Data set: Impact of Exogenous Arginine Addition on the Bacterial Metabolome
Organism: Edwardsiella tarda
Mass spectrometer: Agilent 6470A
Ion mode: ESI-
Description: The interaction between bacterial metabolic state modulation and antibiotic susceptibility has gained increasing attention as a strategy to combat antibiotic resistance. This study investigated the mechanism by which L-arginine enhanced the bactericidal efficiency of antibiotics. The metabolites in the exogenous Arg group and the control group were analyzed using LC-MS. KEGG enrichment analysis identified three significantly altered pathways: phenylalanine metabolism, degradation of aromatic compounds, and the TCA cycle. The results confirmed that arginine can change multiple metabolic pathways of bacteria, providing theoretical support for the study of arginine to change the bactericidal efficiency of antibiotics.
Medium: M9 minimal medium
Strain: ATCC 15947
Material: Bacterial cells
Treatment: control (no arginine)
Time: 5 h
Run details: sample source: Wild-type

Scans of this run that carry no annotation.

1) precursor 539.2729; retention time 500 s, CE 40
59.9219 3
78.9578 45
80.9619 5
94.0224 2
96.9682 5
140.0110 3
152.9947 63
153.9984 13
154.9990 13
218.8165 11
218.8437 7
227.1751 4
227.2012 100
227.2239 2
228.2046 26
229.2074 18
249.0641 4
309.2601 2
381.2092 2
450.1447 2
477.2721 31
493.2272 3
522.2728 9

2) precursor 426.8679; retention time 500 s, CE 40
57.0503 1
78.9578 7
80.9622 2
140.0106 2
196.0372 1
214.0479 2
215.0522 1
216.0526 2
227.2011 80
228.2045 73
229.1527 1
229.2072 100
230.2099 6

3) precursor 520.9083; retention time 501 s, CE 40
78.9578 36
96.9684 3
112.9843 45
148.9025 2
152.9948 52
180.9723 5
209.2410 2
217.9925 16
218.0194 5
227.2013 100
228.2049 5
248.9599 19
274.0508 2
292.0584 15
316.9467 6
401.3934 2
439.4654 2

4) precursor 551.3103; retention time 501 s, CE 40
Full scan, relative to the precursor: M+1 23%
78.9578 47
83.0485 2
96.9681 6
121.9500 2
124.1023 2
152.9949 69
153.9984 4
162.8381 2
217.9605 4
218.0013 12
218.0370 3
224.8724 4
224.8951 3
225.1862 3
227.1749 4
227.2010 100
228.2046 10
253.2162 2
281.7409 3
342.3246 3
368.2509 2
407.2202 2
551.3156 41

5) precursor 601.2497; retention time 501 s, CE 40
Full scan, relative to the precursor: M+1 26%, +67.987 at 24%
78.9578 58
86.9755 1
96.9686 6
116.9273 1
122.9834 1
150.9782 2
152.9595 1
152.9947 100
153.9974 1
160.9589 1
179.0094 3
217.7625 12
217.7895 5
222.0530 1
227.2001 9
248.0690 2
276.0620 2
342.1180 2
373.0389 3
376.9799 1
403.1871 3
551.2455 2
601.2504 67

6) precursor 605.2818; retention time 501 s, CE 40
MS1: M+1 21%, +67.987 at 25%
60.0274 3
78.9578 63
104.0572 3
105.8725 3
116.8732 3
152.9946 100
187.7892 3
206.9358 4
218.8632 8
218.8890 18
227.2010 71
231.9681 7
253.2178 5
306.0028 22
324.0132 4
349.9942 14
376.2862 3
491.8659 3
501.2393 6
537.2946 76
538.2983 7

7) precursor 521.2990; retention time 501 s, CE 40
52.9340 2
64.0946 2
71.9292 2
78.9578 26
112.9843 74
152.9948 22
180.9719 13
218.1071 4
218.1461 11
218.1856 3
218.2207 2
224.8694 5
224.8915 3
227.1751 5
227.2010 100
228.2045 12
248.9596 31
292.0575 3
293.0903 5
316.9480 7
318.6579 2
335.6552 3
521.3006 41

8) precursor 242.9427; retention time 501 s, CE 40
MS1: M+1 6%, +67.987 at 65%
51.9431 1
52.0770 1
59.0126 36
72.9412 2
92.8756 1
117.1134 1
118.9648 19
128.9956 2
130.9663 2
146.9601 79
160.9762 2
174.1913 2
174.9551 100
174.9991 2
202.9919 3
222.9993 3

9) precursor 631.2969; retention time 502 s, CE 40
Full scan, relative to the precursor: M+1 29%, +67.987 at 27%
78.9579 35
96.9691 4
114.8552 3
116.9276 3
152.9947 83
162.1206 3
227.2009 6
253.2172 100
254.2213 4
307.9982 4
327.3148 3
428.4417 4
435.3490 3
527.2479 6
546.2869 3
563.3097 78
563.3992 5
564.3179 6

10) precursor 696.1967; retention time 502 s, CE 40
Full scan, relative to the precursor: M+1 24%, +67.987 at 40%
78.9575 13
112.9843 32
130.1073 3
152.9943 10
196.0378 5
227.2010 100
424.2458 39
492.2354 50
552.1909 5

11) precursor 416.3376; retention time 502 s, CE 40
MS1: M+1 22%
62.9838 7
78.9584 8
217.9380 100
367.6556 10
383.0924 7

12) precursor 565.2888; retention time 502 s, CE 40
67.9651 2
78.9578 57
80.9617 2
96.9682 4
116.9269 5
117.9272 2
152.9948 87
153.9982 14
154.9993 12
171.0049 2
218.1763 22
227.2010 13
228.2042 8
253.1862 3
253.2170 100
253.2483 3
254.2204 45
255.2236 37
381.2025 4
473.1654 2
503.2896 11
521.2728 5
548.2900 7

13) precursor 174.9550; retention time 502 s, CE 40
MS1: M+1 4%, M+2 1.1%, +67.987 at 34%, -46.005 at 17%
118.9650 38
132.9808 2
146.9280 1
146.9602 100
154.9916 1
160.9758 7
174.9551 14

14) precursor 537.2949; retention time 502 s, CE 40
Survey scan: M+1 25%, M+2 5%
78.9578 40
96.9683 4
150.9798 1
152.9948 100
171.0056 2
227.2012 84
228.2046 2
236.0321 1
292.0591 3
309.0856 4
381.2025 1
520.2679 11
537.2943 78

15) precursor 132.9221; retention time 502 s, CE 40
99.9247 2
100.9323 6
115.9195 100
115.9397 1
116.9195 9
117.9175 6
132.9222 12

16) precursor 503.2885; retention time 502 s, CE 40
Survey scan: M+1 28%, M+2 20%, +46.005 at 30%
78.9578 9
152.9946 3
193.0357 1
217.9431 14
227.2013 3
239.2018 2
249.0627 2
253.2169 100
253.2493 2
254.2202 2
267.2333 8
435.2538 2
436.2493 2
482.9978 1
503.2901 24

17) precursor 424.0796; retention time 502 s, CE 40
78.9577 5
140.0109 2
196.0368 2
214.0475 2
227.2013 100
228.2056 2

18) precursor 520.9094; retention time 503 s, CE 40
75.8823 1
78.9577 38
96.9686 4
112.9843 57
152.9948 65
180.9720 6
218.1013 9
218.1283 11
227.2011 100
228.2051 7
239.2841 2
248.9599 23
253.2168 6
292.0588 16
293.0919 2
316.9479 7
360.7717 2

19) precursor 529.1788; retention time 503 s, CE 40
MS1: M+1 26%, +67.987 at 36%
78.9578 16
98.8606 5
98.9146 5
110.9839 11
124.9760 5
155.1485 4
167.0105 11
182.0534 5
218.0085 67
225.1856 100
227.2013 12
283.8447 5
325.9266 5
343.9843 5
391.4044 6
393.2051 59
430.1972 6
461.1906 31

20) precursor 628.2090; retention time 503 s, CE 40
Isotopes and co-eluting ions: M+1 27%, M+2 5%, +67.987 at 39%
78.9579 14
112.9839 11
152.9944 7
196.0372 6
218.0716 13
218.0988 8
227.1749 3
227.2012 100
228.2053 4
312.1471 2
424.2470 49
425.2517 3
492.2344 19

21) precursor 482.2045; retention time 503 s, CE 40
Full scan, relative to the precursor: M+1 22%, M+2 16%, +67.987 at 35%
78.9576 36
131.0784 4
133.1076 4
140.0106 7
152.9948 47
196.0376 7
215.0925 4
227.1753 7
227.2010 100
228.2042 14
256.2303 5
381.2033 11
424.2468 35

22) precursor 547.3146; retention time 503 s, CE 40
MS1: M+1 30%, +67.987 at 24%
78.9578 16
96.9680 3
102.8952 2
115.9196 6
130.9426 3
152.9946 17
227.2016 8
228.2035 2
253.2170 100
254.2211 6
547.3179 22

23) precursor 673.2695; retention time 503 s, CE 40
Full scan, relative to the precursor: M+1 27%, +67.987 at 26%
78.9578 52
112.9846 36
152.9948 100
220.8182 11
227.2008 71
261.1945 11
537.2956 73

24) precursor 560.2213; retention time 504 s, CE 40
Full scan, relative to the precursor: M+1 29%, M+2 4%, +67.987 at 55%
78.9578 15
112.9841 3
140.0106 3
152.9950 8
196.0370 9
214.0481 2
217.8425 8
217.8684 2
227.2011 100
228.2052 10
424.2469 53
492.2323 18

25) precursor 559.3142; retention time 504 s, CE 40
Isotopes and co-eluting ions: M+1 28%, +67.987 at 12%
78.9578 12
96.9683 2
110.9749 1
152.9948 15
196.0377 2
227.2011 100
228.2050 3
253.2179 2
254.2220 1
424.2475 15
424.3063 1
492.2294 5
501.2373 1
559.3149 24

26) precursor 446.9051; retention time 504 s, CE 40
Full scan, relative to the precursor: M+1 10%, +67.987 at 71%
63.0656 5
78.9580 18
90.9581 5
118.9649 7
146.9602 45
174.9552 100
196.0374 15
224.8770 8
242.9430 41
306.0274 6
326.9892 6

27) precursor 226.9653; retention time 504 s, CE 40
86.9925 15
92.9944 9
102.9874 19
114.9872 16
130.9824 100
142.9911 18
158.9776 97
162.9981 19
178.9917 12
206.9865 11
217.8856 91

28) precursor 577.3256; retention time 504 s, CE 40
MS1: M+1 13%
62.0416 4
70.0505 4
78.9578 62
96.9684 5
100.9326 5
115.9193 16
118.9515 3
129.0177 4
130.9427 11
140.0101 3
152.9948 100
153.9975 9
172.0618 4
174.9551 8
180.8505 3
217.9749 18
218.0019 22
227.2007 30
228.2052 17
253.2169 99
254.2203 4
322.9826 4
324.0856 4
430.8886 3
509.2033 6
533.1856 6
556.7392 5
559.2499 3

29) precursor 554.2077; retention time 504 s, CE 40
78.9578 43
85.0282 5
96.9683 5
129.0181 15
150.9791 2
152.9566 1
152.9949 100
153.0247 2
171.0055 4
172.0605 2
218.0081 3
227.2011 21
381.2044 29
424.2472 9
536.2623 1

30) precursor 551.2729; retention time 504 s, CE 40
78.9578 33
96.9680 3
152.9948 64
153.9979 2
171.0054 1
227.2011 100
228.2041 3
253.2180 2
291.0754 2
323.1029 2
381.2050 2
424.2491 2
483.2151 1
533.1871 2

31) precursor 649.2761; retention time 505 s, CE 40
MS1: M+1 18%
78.9578 100
96.9687 6
152.9948 75
171.0049 36
217.7773 63
217.8029 10
227.2003 7
258.9329 6
421.2347 11
649.2723 25

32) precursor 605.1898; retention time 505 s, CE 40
78.9578 57
96.9682 7
97.8878 2
112.9844 3
150.9791 3
152.9948 100
153.0330 3
190.1847 2
206.1234 3
206.9344 4
220.9322 11
227.2010 71
231.9663 7
253.2169 6
306.0039 23
349.9939 16
501.2327 5
520.2704 6
537.2939 76

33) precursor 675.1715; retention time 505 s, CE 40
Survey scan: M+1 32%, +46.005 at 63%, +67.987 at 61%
78.9578 100
87.9658 13
152.9947 35
227.1998 36
229.0622 17
269.8596 15
307.9979 69
351.9912 42

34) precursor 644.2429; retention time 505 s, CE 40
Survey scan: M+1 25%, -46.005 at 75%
59.9462 7
78.9578 53
99.9729 7
100.8796 8
152.9951 24
164.1644 9
164.9258 13
196.0375 24
213.0188 9
217.8850 100
227.2011 18
236.9482 13
325.9947 9
370.0309 12
446.8339 8
487.7961 11
508.2048 13
598.2418 13

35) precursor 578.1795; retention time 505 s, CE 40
78.9578 42
96.9683 5
100.9323 5
115.9194 17
130.9429 12
152.9947 100
153.0252 2
171.0054 4
217.8507 3
217.8920 3
224.8727 2
227.2009 7
228.2025 1
253.2168 12
254.2207 6
324.0851 5
381.2038 18
424.2581 1
560.2724 1

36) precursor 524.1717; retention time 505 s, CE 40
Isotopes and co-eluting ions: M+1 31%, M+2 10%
78.9578 100
96.9683 6
99.9246 13
100.9322 4
114.9479 9
115.9195 12
116.9272 5
141.9589 15
152.9948 91
178.8833 19
179.8911 18
180.8999 11
192.0057 5
194.0212 3
196.8941 32
205.9307 6
222.9339 5
227.2012 94
235.9181 7
253.2164 5
381.2057 10
422.2322 3
424.2472 5
447.1248 5
464.1275 7
488.1526 16
506.1635 8
524.1735 78

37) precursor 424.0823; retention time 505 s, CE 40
78.9578 11
140.0107 4
152.9947 1
196.0372 8
214.0475 2
227.2015 100
227.2555 1
228.2045 3

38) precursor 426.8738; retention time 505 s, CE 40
78.9578 24
80.9620 5
140.0108 6
142.0151 3
152.9951 2
154.9997 1
196.0374 8
197.0406 5
198.0416 6
214.0475 2
216.0524 1
217.8365 2
217.8635 3
227.2012 78
228.2046 71
229.2073 100
229.2611 1
230.2099 7

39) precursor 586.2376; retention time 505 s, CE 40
62.0839 4
78.9578 61
96.9683 6
140.0102 6
152.9948 70
196.0367 10
214.0484 4
217.9826 37
218.0092 13
224.1175 4
227.1754 5
227.2010 100
241.8599 4
253.2169 80
424.2474 36
450.2641 38
486.4846 5
518.2428 19

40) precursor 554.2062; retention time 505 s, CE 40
78.9578 42
85.0282 5
96.9683 5
129.0181 15
150.9789 2
152.9643 1
152.9949 100
153.0339 1
171.0054 4
172.0610 2
196.0371 1
227.2011 20
381.2045 29
382.2080 1
424.2469 10
508.1986 1
536.2607 1

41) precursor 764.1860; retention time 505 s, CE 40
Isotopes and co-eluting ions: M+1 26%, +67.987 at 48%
53.9151 6
78.9575 18
112.9843 49
196.0383 15
202.1913 7
224.8695 8
224.8900 8
224.9508 7
227.2007 100
248.9276 7
248.9575 7
287.2914 7
311.1553 7
424.2454 38
429.8056 8
492.2347 44

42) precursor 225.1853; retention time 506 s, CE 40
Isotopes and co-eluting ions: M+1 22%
204.9889 14
225.1855 100

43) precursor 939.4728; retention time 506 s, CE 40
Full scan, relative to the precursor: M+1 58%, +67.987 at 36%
78.9578 15
140.0107 4
152.9953 2
196.0370 9
214.0489 2
217.7627 3
217.7893 9
227.2010 100
228.2045 3
424.2464 60
425.2552 2
477.8029 1
492.2334 9
548.9223 1
643.2790 1
674.2858 1
871.4899 8

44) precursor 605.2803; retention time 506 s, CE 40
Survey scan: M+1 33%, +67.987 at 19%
78.9579 73
97.9989 5
115.9195 8
152.9946 100
165.1523 5
167.8387 5
218.0387 63
227.2009 69
253.2188 16
302.9239 6
306.0038 35
349.9940 18
520.2670 6
537.2935 68
538.2912 7

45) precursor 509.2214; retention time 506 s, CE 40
56.9450 4
61.9871 42
78.9578 40
94.0601 4
108.8607 5
152.9944 23
177.0840 5
196.0369 12
210.2579 4
218.2791 44
227.2012 100
228.2040 6
253.2171 5
254.2212 6
286.2009 5
321.7551 5
414.3787 6
424.2458 36
509.2214 41

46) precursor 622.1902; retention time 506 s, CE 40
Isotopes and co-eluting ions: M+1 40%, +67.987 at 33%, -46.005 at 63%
56.9200 16
78.9577 100
122.0168 16
152.9951 57
164.9265 17
165.1940 14
171.0048 17
173.9772 15
196.0374 40
227.2020 21
253.2184 25
347.1303 26
388.0758 16
508.2022 58
576.1869 29

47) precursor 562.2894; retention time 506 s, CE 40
78.9578 25
96.9685 3
152.9948 73
171.0056 1
196.0365 1
218.0248 7
227.2010 12
228.2045 3
229.2079 2
236.0327 1
253.2170 100
309.0843 2
334.0816 1
426.2517 3
494.2296 1
546.2825 5
562.2956 3

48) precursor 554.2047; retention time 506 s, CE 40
78.9578 43
85.0283 5
96.9683 5
129.0181 16
150.9791 2
152.9651 1
152.9950 100
153.0173 1
153.0322 1
164.9254 1
171.0053 4
172.0605 2
196.0368 1
217.9840 2
227.2011 21
297.9991 1
347.1323 1
381.2044 32
382.2115 1
424.2467 12
508.1980 3
536.2623 2

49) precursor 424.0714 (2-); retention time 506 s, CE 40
78.9578 10
140.0106 4
152.9954 1
196.0372 9
214.0480 2
217.6980 2
227.2014 100
227.2563 1
228.2043 4

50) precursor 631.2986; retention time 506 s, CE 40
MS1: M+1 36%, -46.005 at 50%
78.9578 42
152.9949 84
218.0875 100
227.2017 13
253.2165 82
408.1020 9
485.1389 8
527.2512 12
539.7545 9
563.3120 60

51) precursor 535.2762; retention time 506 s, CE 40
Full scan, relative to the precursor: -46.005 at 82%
61.9872 3
78.9577 47
91.9098 2
96.9680 5
150.9787 2
152.9947 100
153.9982 2
171.0054 4
227.2010 30
253.2168 10
307.0668 2
381.2041 20
382.2096 3
424.2469 8
535.2786 20
